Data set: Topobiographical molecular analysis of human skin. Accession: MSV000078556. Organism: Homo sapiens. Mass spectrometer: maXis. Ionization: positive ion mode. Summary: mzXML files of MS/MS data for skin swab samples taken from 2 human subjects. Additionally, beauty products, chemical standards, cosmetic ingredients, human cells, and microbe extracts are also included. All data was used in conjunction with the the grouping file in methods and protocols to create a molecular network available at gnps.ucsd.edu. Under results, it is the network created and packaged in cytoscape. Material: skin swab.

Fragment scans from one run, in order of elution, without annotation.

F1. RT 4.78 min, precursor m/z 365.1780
123.0762; 100%
363.2132; 72%
280.2710; 60%
121.0663; 57%
265.1335; 55%
239.0919; 53%
237.1132; 51%
176.0674; 49%
185.1297; 49%
237.0642; 49%
327.1646; 49%
130.0927; 47%
208.1715; 47%
229.0666; 45%
304.1689; 45%
323.0809; 45%
105.0338; 43%
107.0860; 43%

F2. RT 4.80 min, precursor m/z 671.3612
669.2718; 100%
107.0888; 17%
301.1631; 14%
351.1843; 14%
329.2662; 13%
365.1274; 13%
309.1441; 12%
163.0725; 11%
409.7660; 11%
655.3785; 9%
207.1000; 9%
295.1656; 9%
530.9628; 9%
283.1474; 9%
367.8760; 9%
479.2193; 9%
668.3891; 9%
233.0285; 8%

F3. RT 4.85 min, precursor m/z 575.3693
337.1039; 100%
227.1258; 46%
261.1092; 44%
557.2964; 40%
387.2040; 39%
415.2314; 37%
365.1318; 33%
338.1080; 23%
540.2890; 23%
521.2700; 22%
397.2245; 21%
539.2833; 21%
369.1873; 21%
213.1085; 15%
199.0957; 14%
366.1340; 14%
539.3603; 11%
127.1112; 11%

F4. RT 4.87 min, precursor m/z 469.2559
261.1059; 100%
409.1827; 73%
147.1154; 36%
119.0892; 27%
91.0531; 25%
105.0681; 24%
262.1122; 23%
449.2855; 22%
234.0737; 20%
410.1869; 19%
452.7796; 19%
453.2520; 18%
221.1483; 18%
252.1244; 18%
296.1946; 18%
165.1259; 17%
203.1562; 16%
98.0567; 16%

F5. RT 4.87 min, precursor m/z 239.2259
163.0747; 100%
105.0332; 72%
211.2063; 25%
164.0808; 24%
109.1001; 16%
221.1894; 16%
212.2087; 13%
155.0721; 11%
155.0498; 10%
123.0445; 10%
121.0958; 9%
151.0807; 9%
203.1770; 9%
221.1165; 9%
99.0455; 9%
201.1097; 9%
127.0740; 9%
167.1144; 9%

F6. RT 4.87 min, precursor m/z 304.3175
286.2759; 100%
268.2614; 95%
287.2744; 55%
256.2597; 48%
257.2647; 34%
298.1585; 29%
157.0541; 23%
107.0874; 20%
276.1621; 20%
222.1179; 19%
233.1074; 19%
239.2580; 19%
283.0705; 19%
285.0072; 19%
273.1604; 18%
295.1622; 18%
125.0938; 17%
191.1041; 17%

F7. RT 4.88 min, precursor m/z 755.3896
141.0690; 100%
135.0763; 81%
153.0674; 71%
117.0705; 67%
373.1483; 67%
253.1598; 65%
195.1139; 63%
109.0655; 58%
137.0754; 56%
141.0871; 54%
181.0968; 52%
196.1267; 50%
282.1424; 50%
289.1405; 50%
302.1749; 50%
373.1927; 50%
455.1982; 50%
205.0963; 48%

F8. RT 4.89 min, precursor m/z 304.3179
256.2623; 100%
286.2740; 81%
228.0969; 42%
149.0971; 34%
122.0812; 33%
109.0633; 29%
289.1776; 27%
268.2622; 26%
245.0682; 24%
245.1086; 24%
127.0784; 22%
113.0631; 21%
137.0923; 21%
171.1098; 21%
173.1565; 21%
109.1028; 20%
177.0834; 20%
183.1116; 20%

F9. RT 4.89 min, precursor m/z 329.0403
149.0595; 100%
98.9839; 45%
174.9915; 37%
105.0311; 32%
294.2780; 25%
265.2128; 18%
176.9914; 16%
95.0812; 13%
151.1075; 13%
250.9990; 12%
295.2811; 12%
264.2680; 12%
311.2173; 12%
275.2037; 11%
253.0037; 11%
239.1288; 10%
285.2791; 10%
242.1172; 10%

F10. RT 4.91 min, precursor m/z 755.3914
253.1589; 100%
395.1801; 95%
245.1431; 84%
167.0821; 79%
455.2010; 77%
109.0634; 68%
753.3030; 66%
115.0539; 65%
155.0838; 65%
131.0857; 63%
443.2416; 61%
161.0963; 56%
195.1136; 56%
225.1328; 55%
635.2675; 55%
695.2802; 55%
210.1370; 53%
738.4088; 53%

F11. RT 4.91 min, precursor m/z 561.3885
543.3183; 100%
401.2169; 68%
373.2241; 65%
525.3055; 52%
227.1266; 48%
415.2307; 32%
387.2387; 31%
388.2406; 28%
355.2108; 27%
369.2254; 27%
213.1119; 25%
383.2023; 23%
231.1229; 21%
544.3200; 18%
245.1386; 17%
559.3175; 16%
397.2099; 15%
356.2094; 14%

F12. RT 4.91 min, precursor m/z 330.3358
149.0597; 100%
105.0338; 24%
150.0623; 10%
294.2798; 10%
109.0634; 8%
279.1970; 7%
264.2672; 7%
323.0172; 6%
95.0854; 6%
225.1477; 5%
312.2949; 5%
164.1540; 5%
91.0530; 5%
100.9882; 5%
209.1106; 5%
251.1986; 5%
287.1932; 5%
297.2068; 5%

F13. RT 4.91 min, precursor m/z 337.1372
335.2169; 100%
205.1277; 26%
125.0961; 19%
243.1145; 19%
333.8586; 19%
308.6725; 19%
200.2254; 18%
223.0985; 18%
242.1174; 18%
265.1368; 18%
247.0175; 17%
323.1994; 17%
303.1641; 16%
139.0730; 16%
151.1165; 16%
153.0929; 16%
215.1101; 16%
271.0190; 16%

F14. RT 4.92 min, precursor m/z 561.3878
373.2236; 100%
543.3165; 97%
525.3065; 80%
227.1285; 77%
401.2175; 72%
387.2367; 53%
369.2257; 45%
355.2095; 40%
526.3165; 38%
213.1129; 36%
544.3211; 36%
415.2309; 28%
245.1371; 26%
231.1199; 23%
356.2153; 23%
559.3234; 20%
261.1121; 19%
374.2269; 17%

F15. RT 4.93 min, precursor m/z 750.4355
313.1822; 100%
613.2865; 83%
373.1991; 58%
253.1549; 48%
195.1145; 45%
614.2785; 42%
95.0832; 33%
434.2254; 33%
673.2977; 33%
747.4623; 33%
395.1851; 33%
97.0631; 32%
131.0841; 28%
149.0997; 26%
674.3079; 26%
155.0828; 24%
568.6871; 24%
196.1237; 23%

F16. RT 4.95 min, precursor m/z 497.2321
261.1096; 100%
495.2944; 23%
463.2993; 20%
251.2035; 20%
481.2735; 19%
363.2407; 17%
459.2629; 17%
253.0946; 15%
323.2227; 15%
157.1039; 15%
306.1869; 15%
112.9976; 14%
123.1027; 14%
165.1285; 14%
229.0997; 14%
299.2101; 14%
373.2304; 14%
438.9848; 14%

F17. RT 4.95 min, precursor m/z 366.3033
348.2556; 100%
349.2504; 29%
350.2673; 24%
333.2086; 23%
261.1056; 21%
171.0699; 19%
197.1210; 18%
243.1085; 18%
120.0425; 17%
132.0799; 17%
98.9763; 16%
154.0784; 16%
191.0986; 16%
161.0584; 16%
224.1256; 16%
259.1303; 16%
265.1341; 16%
105.0338; 15%

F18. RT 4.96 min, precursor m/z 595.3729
593.3339; 100%
279.1586; 42%
109.0654; 39%
365.1344; 39%
407.2421; 34%
397.2061; 29%
196.0164; 28%
340.1872; 28%
513.7864; 26%
309.2208; 25%
385.1969; 25%
175.0768; 25%
328.1540; 24%
334.2071; 24%
420.9244; 24%
523.3074; 24%
213.0387; 23%
557.3030; 23%

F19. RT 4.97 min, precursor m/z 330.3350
294.2784; 100%
149.0596; 81%
295.2835; 38%
105.0332; 20%
150.0607; 16%
312.2900; 11%
277.2471; 10%
264.2682; 9%
277.2109; 9%
292.2585; 9%
143.1039; 9%
251.2022; 7%
293.2030; 7%
265.2740; 7%
211.2036; 7%
151.1137; 6%
313.2943; 6%
155.1101; 5%

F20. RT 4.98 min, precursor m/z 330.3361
149.0590; 100%
294.2781; 54%
105.0325; 18%
264.2655; 17%
295.2834; 14%
150.0613; 11%
312.2872; 9%
189.1118; 4%
292.2712; 4%
251.2066; 4%
106.0365; 4%
315.2141; 4%
171.0990; 3%
95.0870; 3%
102.0438; 3%
202.1118; 3%
211.1019; 3%
228.2243; 3%

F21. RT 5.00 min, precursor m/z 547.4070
387.2371; 100%
529.3383; 56%
359.2429; 55%
245.1382; 25%
369.2271; 24%
511.3245; 23%
388.2377; 22%
217.1409; 22%
545.3384; 21%
125.0951; 20%
337.1027; 19%
512.3348; 16%
509.3398; 14%
227.1254; 13%
229.1436; 13%
107.0854; 12%
530.3395; 12%
360.2485; 11%

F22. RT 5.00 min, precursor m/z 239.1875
163.0747; 100%
105.0324; 49%
106.0362; 13%
177.0369; 8%
198.1013; 8%
135.0439; 8%
151.0480; 8%
117.0896; 7%
199.0511; 7%
123.0408; 7%
151.0700; 7%
153.0927; 7%
217.0623; 7%
164.0774; 7%
175.0742; 7%
220.1046; 6%
99.0475; 6%
111.0762; 6%

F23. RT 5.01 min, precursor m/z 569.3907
566.3704; 100%
567.3356; 75%
227.1287; 59%
267.1562; 54%
337.1015; 50%
323.1205; 49%
359.1349; 47%
535.2897; 47%
335.1857; 41%
347.6610; 41%
241.1498; 39%
261.1105; 39%
246.1400; 38%
535.3362; 38%
420.2599; 37%
329.1525; 36%
494.2904; 36%
515.3131; 36%

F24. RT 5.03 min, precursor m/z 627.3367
227.0644; 100%
625.3160; 85%
245.0677; 71%
627.3319; 58%
573.3279; 55%
533.2604; 47%
213.0408; 42%
520.2467; 38%
611.3530; 38%
591.3472; 36%
227.1276; 35%
213.1221; 34%
216.0090; 31%
593.3734; 31%
299.2133; 30%
331.0706; 30%
301.1734; 29%
423.1874; 29%

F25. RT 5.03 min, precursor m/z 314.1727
149.0590; 100%
105.0334; 36%
150.0656; 20%
279.1975; 11%
227.0531; 10%
245.0701; 9%
295.1841; 9%
149.1311; 8%
209.0443; 8%
271.1367; 8%
197.1175; 8%
106.0366; 6%
213.0330; 5%
98.9881; 5%
165.1309; 5%
233.0679; 5%
239.1060; 5%
198.0285; 5%

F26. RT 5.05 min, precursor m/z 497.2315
261.1101; 100%
459.2933; 39%
145.1009; 32%
262.1115; 21%
233.0818; 20%
479.2975; 20%
495.2829; 20%
495.3243; 19%
253.1419; 18%
337.1017; 18%
133.1031; 18%
319.1764; 18%
182.1524; 17%
396.2242; 17%
193.0908; 16%
229.0786; 16%
251.1687; 16%
288.1339; 16%

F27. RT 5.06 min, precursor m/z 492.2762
149.0596; 100%
193.0863; 43%
341.1027; 36%
105.0329; 32%
117.0902; 29%
194.0872; 22%
150.0639; 13%
207.0622; 13%
265.1046; 12%
106.0352; 12%
399.1461; 12%
489.2875; 11%
149.0239; 9%
492.2689; 9%
211.1063; 8%
348.1801; 7%
455.1601; 7%
226.1599; 7%

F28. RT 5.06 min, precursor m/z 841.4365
421.1959; 100%
541.2413; 76%
279.1725; 75%
167.0854; 65%
168.0857; 65%
837.3994; 63%
117.0686; 60%
119.0863; 60%
221.1326; 57%
171.1148; 56%
193.1024; 56%
105.0704; 54%
207.1157; 51%
129.0674; 49%
839.4766; 49%
155.0841; 44%
181.1047; 44%
131.0831; 43%

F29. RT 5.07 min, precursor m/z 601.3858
583.3096; 100%
413.2173; 89%
365.1367; 59%
227.1278; 56%
397.2222; 44%
125.0959; 30%
414.2223; 29%
584.3123; 28%
261.1064; 27%
398.2274; 24%
366.1400; 21%
123.0817; 20%
416.2321; 16%
598.3318; 16%
415.2384; 15%
228.1350; 12%
193.0908; 12%
223.1052; 12%

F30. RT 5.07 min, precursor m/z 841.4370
541.2415; 100%
221.1339; 68%
279.1768; 62%
421.2005; 55%
180.0936; 49%
182.1049; 49%
157.0957; 47%
542.2418; 47%
117.0681; 45%
143.0849; 45%
222.1387; 44%
481.2156; 43%
105.0694; 42%
121.0641; 41%
206.1045; 39%
499.3484; 38%
131.0826; 36%
219.1165; 36%

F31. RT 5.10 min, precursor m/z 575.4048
387.2364; 100%
557.3301; 83%
369.2282; 70%
539.3245; 50%
415.2319; 49%
227.1288; 48%
245.1388; 36%
261.1074; 26%
558.3342; 25%
337.1033; 25%
388.2386; 24%
365.1354; 18%
370.2302; 15%
338.1094; 14%
125.0951; 14%
540.3210; 13%
389.2437; 13%
397.2224; 12%

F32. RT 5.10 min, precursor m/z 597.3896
595.3458; 100%
387.2484; 26%
227.1248; 24%
415.2332; 20%
547.3275; 19%
105.0663; 19%
235.1395; 18%
583.3188; 17%
259.1653; 16%
125.0966; 15%
141.0894; 14%
261.1222; 14%
510.1382; 14%
564.5499; 14%
176.9654; 13%
195.0601; 13%
235.0907; 13%
257.0986; 13%

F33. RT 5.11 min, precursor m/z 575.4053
387.2373; 100%
227.1272; 78%
557.3312; 67%
415.2319; 55%
369.2257; 52%
539.3217; 47%
337.1033; 34%
245.1379; 28%
388.2431; 26%
540.3244; 22%
397.2193; 22%
416.2339; 18%
261.1099; 18%
399.2364; 17%
558.3343; 16%
370.2276; 13%
125.0951; 13%
365.1358; 12%

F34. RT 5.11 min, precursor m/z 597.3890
595.3425; 100%
99.0440; 28%
559.3305; 17%
395.2431; 15%
337.1007; 15%
371.2622; 14%
95.0889; 14%
209.0529; 14%
309.1054; 14%
493.7600; 14%
372.2013; 13%
410.2649; 13%
489.2640; 13%
97.1002; 13%
124.9914; 13%
145.1279; 13%
229.0918; 13%
273.0682; 13%

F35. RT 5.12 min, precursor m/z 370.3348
311.2221; 100%
356.2087; 98%
121.0990; 35%
357.2137; 34%
111.0795; 33%
368.2038; 29%
328.1900; 25%
235.1247; 24%
337.1394; 24%
257.0731; 23%
297.1362; 22%
329.1885; 22%
330.0114; 22%
236.1496; 21%
241.1436; 21%
291.1452; 21%
327.2218; 21%
335.2656; 21%

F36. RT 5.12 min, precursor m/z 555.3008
227.1242; 100%
145.1020; 85%
165.1206; 74%
157.0963; 67%
321.1033; 62%
521.3537; 62%
553.3444; 59%
117.0706; 56%
553.2926; 56%
337.1010; 52%
504.3350; 51%
271.1726; 49%
195.1433; 48%
468.1805; 48%
97.1021; 46%
239.1737; 46%
368.1771; 46%
110.0998; 43%

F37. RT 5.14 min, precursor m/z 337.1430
335.2177; 100%
161.1290; 17%
150.0722; 16%
165.0977; 16%
109.1090; 15%
193.1212; 15%
202.1514; 15%
105.0765; 14%
157.0590; 14%
167.1426; 14%
335.1823; 14%
137.0894; 14%
221.0849; 14%
235.1669; 14%
247.1454; 14%
157.0964; 13%
179.0265; 13%
221.1145; 13%

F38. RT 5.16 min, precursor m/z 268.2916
125.0933; 100%
223.1501; 43%
187.0627; 40%
254.0916; 40%
151.1163; 38%
213.2099; 38%
189.1643; 37%
227.0398; 37%
169.0514; 35%
193.0631; 35%
258.1548; 35%
266.1443; 35%
248.1340; 33%
150.0989; 32%
191.9486; 32%
196.0553; 32%
197.0141; 32%
224.0956; 32%

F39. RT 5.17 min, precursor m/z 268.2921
266.1410; 100%
236.0897; 82%
178.0594; 78%
151.1101; 70%
216.1843; 65%
135.1201; 63%
217.1559; 63%
109.0986; 60%
148.0017; 60%
207.1341; 60%
251.1591; 60%
121.1026; 58%
147.1178; 58%
189.1028; 58%
205.1929; 58%
107.0812; 55%
118.9795; 55%
135.0900; 55%

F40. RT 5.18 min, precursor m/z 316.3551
149.0594; 100%
105.0337; 39%
279.2310; 19%
150.0648; 14%
314.3225; 10%
106.0373; 8%
131.0832; 8%
223.1667; 7%
243.2145; 5%
227.0877; 5%
300.2974; 5%
113.0926; 5%
127.0739; 5%
269.2620; 5%
125.9914; 4%
126.0629; 4%
220.0956; 4%
237.1864; 4%

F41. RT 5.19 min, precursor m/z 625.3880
337.1038; 100%
338.1070; 66%
337.2347; 47%
125.0944; 33%
623.2767; 24%
335.2185; 22%
310.2374; 21%
623.3245; 21%
228.1336; 21%
417.2343; 17%
211.0829; 16%
416.2293; 15%
229.1284; 15%
269.0943; 15%
327.6643; 14%
437.2146; 14%
297.1807; 13%
227.1312; 12%

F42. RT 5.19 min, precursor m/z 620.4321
415.2330; 100%
227.1273; 57%
585.3261; 50%
397.2211; 48%
567.3174; 43%
416.2395; 34%
125.0952; 23%
586.3303; 17%
603.3397; 16%
568.3182; 15%
337.1037; 14%
417.2352; 10%
228.1306; 8%
398.2260; 8%
587.3390; 7%
365.1281; 7%
379.2090; 7%
153.0903; 6%

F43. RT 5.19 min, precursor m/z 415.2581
119.0847; 100%
120.0908; 17%
135.0801; 15%
413.2970; 14%
372.2080; 13%
227.1260; 12%
397.2283; 12%
107.0819; 12%
399.2473; 11%
126.1031; 11%
137.0241; 11%
246.1181; 10%
307.2172; 10%
187.1340; 9%
315.1645; 9%
351.1803; 9%
163.0704; 8%
167.0012; 8%

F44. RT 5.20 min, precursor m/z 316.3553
149.0589; 100%
105.0331; 29%
150.0628; 19%
123.1158; 10%
106.0379; 8%
314.3260; 7%
279.2377; 7%
121.0618; 6%
256.1367; 6%
109.0633; 6%
162.0767; 6%
177.1638; 5%
226.1061; 5%
279.1867; 5%
299.2113; 5%
136.0809; 5%
270.2435; 5%
299.2476; 5%

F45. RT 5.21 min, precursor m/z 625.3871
337.1043; 100%
338.1087; 54%
227.1275; 31%
211.0934; 23%
365.1369; 22%
393.6871; 20%
269.1137; 19%
335.2134; 18%
390.2272; 17%
387.2324; 16%
135.0877; 15%
337.1669; 15%
115.0568; 15%
391.2137; 15%
339.1066; 14%
241.0755; 13%
310.2334; 13%
436.2931; 13%

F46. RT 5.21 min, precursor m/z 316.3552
149.0591; 100%
105.0336; 44%
150.0635; 15%
106.0863; 13%
137.0962; 9%
274.1632; 7%
95.0927; 7%
293.1169; 7%
202.1342; 7%
247.8615; 7%
276.1750; 7%
106.0349; 6%
177.0923; 6%
155.1709; 6%
187.1122; 6%
204.1092; 6%
280.2007; 6%
113.0947; 6%

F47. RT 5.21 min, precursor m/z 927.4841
567.2556; 100%
507.2324; 94%
925.3811; 90%
247.1432; 78%
365.2082; 74%
147.0767; 60%
227.1338; 60%
131.0846; 55%
425.2263; 55%
231.1140; 52%
925.4483; 50%
168.0897; 48%
245.1345; 48%
489.1934; 46%
105.0663; 45%
508.2536; 45%
628.2786; 45%
305.1936; 44%

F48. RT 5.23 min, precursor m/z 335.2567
149.0568; 100%
150.0616; 63%
333.2060; 46%
105.0366; 30%
303.2262; 26%
273.1207; 24%
122.0746; 23%
175.0820; 23%
269.1073; 23%
301.1939; 23%
147.0888; 22%
213.9072; 22%
259.7577; 22%
289.1098; 22%
295.0799; 22%
221.1173; 21%
151.0636; 20%
203.1022; 20%

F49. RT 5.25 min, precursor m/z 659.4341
321.1099; 100%
453.2471; 25%
623.3412; 25%
365.1346; 22%
624.3574; 17%
606.3228; 15%
227.1269; 14%
454.2494; 14%
253.1418; 12%
344.3180; 12%
643.3875; 11%
229.8012; 11%
322.1050; 11%
435.2350; 11%
321.2039; 10%
624.4874; 10%
149.0897; 10%
163.1111; 10%

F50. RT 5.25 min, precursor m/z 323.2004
321.1088; 100%
321.2034; 25%
259.1691; 5%
321.1699; 5%
279.7285; 4%
107.0894; 3%
133.0651; 3%
272.2114; 3%
265.0815; 3%
229.0393; 3%
285.1413; 3%
123.0783; 3%
219.0586; 3%
236.1099; 3%
257.0603; 3%
157.0646; 3%
170.0726; 3%
173.0910; 3%

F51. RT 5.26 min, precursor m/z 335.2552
151.0577; 100%
149.0607; 95%
333.2059; 82%
205.1218; 74%
219.1999; 74%
262.2309; 74%
213.0445; 68%
219.0203; 68%
245.0681; 68%
289.1640; 66%
106.0714; 63%
150.0653; 63%
177.0209; 63%
222.0970; 61%
315.1081; 61%
105.0326; 58%
174.1021; 58%
213.1171; 58%

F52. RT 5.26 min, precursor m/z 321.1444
279.1536; 100%
176.0795; 74%
259.1750; 73%
305.2481; 71%
246.2211; 67%
105.0643; 57%
263.1196; 55%
214.0993; 53%
187.0498; 51%
253.0533; 51%
114.0652; 47%
184.1408; 47%
254.0727; 47%
209.0731; 45%
209.1392; 45%
261.0958; 45%
285.1146; 45%
289.1539; 45%

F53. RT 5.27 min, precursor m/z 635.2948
321.1084; 100%
559.2712; 33%
259.1658; 29%
199.1459; 26%
337.1029; 25%
322.1150; 21%
338.1067; 20%
321.2055; 19%
319.1865; 16%
560.2774; 15%
365.1307; 15%
117.0681; 14%
143.0876; 12%
413.2141; 12%
565.3504; 11%
633.3585; 10%
293.2093; 9%
320.1927; 9%

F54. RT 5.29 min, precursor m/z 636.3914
559.2728; 100%
199.1464; 40%
259.1683; 37%
560.2841; 26%
319.1914; 24%
379.2135; 18%
129.0707; 18%
157.1031; 14%
143.0839; 14%
499.2504; 14%
633.3671; 13%
320.1954; 12%
439.2422; 12%
365.1366; 11%
105.0684; 10%
133.1041; 10%
260.1701; 10%
131.0833; 10%

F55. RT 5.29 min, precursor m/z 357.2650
163.0746; 100%
105.0328; 40%
355.2852; 19%
213.1119; 12%
280.1445; 10%
236.2108; 9%
195.0879; 9%
255.1006; 9%
334.1419; 9%
137.0917; 8%
155.1042; 8%
241.1746; 8%
103.0565; 8%
202.0780; 8%
233.0679; 8%
159.0863; 8%
175.0940; 8%
179.0717; 8%

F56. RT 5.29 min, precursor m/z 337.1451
335.2171; 100%
121.0991; 11%
302.2060; 11%
189.1576; 10%
199.0679; 9%
202.1090; 9%
219.1823; 8%
254.1076; 8%
261.1890; 8%
267.0534; 8%
190.1653; 8%
243.1330; 7%
263.0656; 7%
277.2092; 7%
280.1744; 7%
319.2297; 7%
318.2004; 7%
95.0831; 7%

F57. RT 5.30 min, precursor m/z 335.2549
333.2006; 100%
149.0596; 98%
107.0874; 55%
150.0627; 54%
324.0147; 48%
326.1620; 45%
319.2191; 43%
167.1092; 42%
245.1896; 42%
259.2070; 42%
169.1225; 38%
277.2171; 38%
109.1091; 37%
189.0483; 37%
267.0892; 37%
95.0851; 35%
177.1242; 35%
220.0220; 35%

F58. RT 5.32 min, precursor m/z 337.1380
335.2185; 100%
335.1788; 26%
316.1468; 17%
123.1159; 14%
245.1928; 14%
329.1887; 14%
91.0536; 14%
215.0234; 14%
269.1597; 14%
184.1517; 13%
193.1544; 13%
204.0641; 13%
193.0881; 12%
259.1078; 12%
267.1802; 12%
177.1322; 12%
240.1352; 12%
251.1593; 12%

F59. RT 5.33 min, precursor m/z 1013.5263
593.2790; 100%
867.2347; 75%
653.2763; 63%
1011.4033; 60%
450.0255; 56%
265.1691; 54%
654.2945; 54%
120.0861; 52%
179.0771; 52%
257.1434; 52%
725.2475; 52%
194.1144; 50%
296.2083; 50%
596.2997; 50%
168.0899; 48%
204.0896; 48%
233.1306; 48%
251.1424; 48%

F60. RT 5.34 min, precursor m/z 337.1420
335.2195; 100%
215.0780; 10%
203.1817; 9%
225.0909; 9%
209.1123; 8%
133.9786; 8%
183.0767; 8%
186.9710; 8%
112.0885; 7%
148.0864; 7%
160.0985; 7%
163.0731; 7%
271.2186; 7%
302.7004; 7%
107.0874; 7%
109.0959; 7%
119.0838; 7%
123.1181; 7%
